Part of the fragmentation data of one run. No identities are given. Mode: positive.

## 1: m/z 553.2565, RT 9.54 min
130.9976 9
207.1379 11
223.0485 9
229.0831 19
285.1136 15
321.6926 11
327.2297 8
356.8416 12
363.2868 12
376.2574 9
379.2815 15
405.1650 8
415.1808 11
419.1867 124
420.1861 44
421.1811 18
436.9221 12
505.2087 15
532.3618 9
550.6157 7
551.3684 12
551.6351 8
553.2564 999

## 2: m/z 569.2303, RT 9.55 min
339.2188 49
445.0069 61
469.1642 81
508.8432 61
569.2289 999

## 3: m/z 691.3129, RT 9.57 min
184.0721 33
211.0716 38
231.1437 28
251.0786 27
275.1078 35
280.1976 35
349.9626 37
367.2749 29
369.1855 30
379.2824 27
387.2512 41
409.6556 37
519.7884 35
549.4895 28
552.5280 25
553.2568 51
593.1727 31
626.7064 27
638.6829 38
691.3128 999

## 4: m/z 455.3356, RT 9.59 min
104.1094 49
112.9942 86
130.9980 67
136.9294 49
149.0090 100
224.9169 57
279.9311 74
293.8584 69
295.1955 261
296.2046 54
313.2048 474
331.2178 335
332.2147 85
349.2249 69
354.8040 99
395.2892 77
410.0940 68
415.2401 124
433.2454 110
433.7264 79
453.3108 62
455.3324 999

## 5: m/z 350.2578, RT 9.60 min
107.0833 302
219.1768 384
223.0595 348
277.0968 359
290.9002 277
291.2087 292
295.1074 292
303.3738 389
305.1012 323
313.0893 277
320.8977 538
329.8938 318
331.2056 230
331.2845 246
348.1959 999
348.3123 302
348.6949 236
350.2601 799

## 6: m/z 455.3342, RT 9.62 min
143.0757 70
154.9409 54
290.9003 94
295.1957 151
297.9534 81
313.2072 200
314.2150 91
317.1501 69
318.8700 69
331.2195 164
336.3578 54
349.2282 47
355.2669 43
382.3683 54
387.2365 61
415.2390 312
416.2426 44
422.8353 49
428.8658 65
447.2116 70
455.3356 999

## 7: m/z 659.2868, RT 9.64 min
148.1439 22
295.1968 23
439.1993 19
490.8769 24
545.3163 16
657.6608 15
659.2864 999

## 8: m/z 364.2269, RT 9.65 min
112.9938 147
119.0831 149
131.0805 114
147.1170 91
155.0978 138
178.0851 156
188.1515 127
202.0860 109
222.8135 134
234.1314 100
238.1501 136
258.1575 172
266.1209 105
278.1139 187
279.1217 123
290.1835 87
300.8858 96
306.1482 127
308.0929 149
309.2113 100
327.2131 127
337.1944 98
345.2318 248
346.2360 105
364.2281 999

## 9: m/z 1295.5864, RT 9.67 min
659.2889 999
660.2910 354
661.2954 56
1295.5870 157

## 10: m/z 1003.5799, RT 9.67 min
367.2833 113
659.2884 999
660.2915 379
661.2926 82
828.4258 44
1003.5818 55

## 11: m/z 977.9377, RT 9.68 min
581.2412 48
637.3113 124
638.3042 57
659.2868 999
659.7863 42
660.2899 304
661.2939 102
662.2996 53
977.9346 119

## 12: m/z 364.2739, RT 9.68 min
112.0281 62
119.0802 34
131.0037 184
140.8392 42
149.0124 53
208.0434 43
223.0506 57
231.1545 47
238.1551 35
247.1585 42
286.8863 29
288.0772 32
288.1129 35
296.1955 74
300.8871 51
309.2111 155
311.2253 32
320.7548 35
327.2236 149
327.2932 27
328.2260 88
345.2307 204
346.2326 53
348.4067 34
362.2353 38
364.2746 999

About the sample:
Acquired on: maXis
Clinical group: chronic periodontitis
Time: month 3 (visit 3)
Method: C18 reversed-phase UPLC, maXis Q-TOF, positive ESI
Dataset: Periodontitis
Tags: periodontitis
Repository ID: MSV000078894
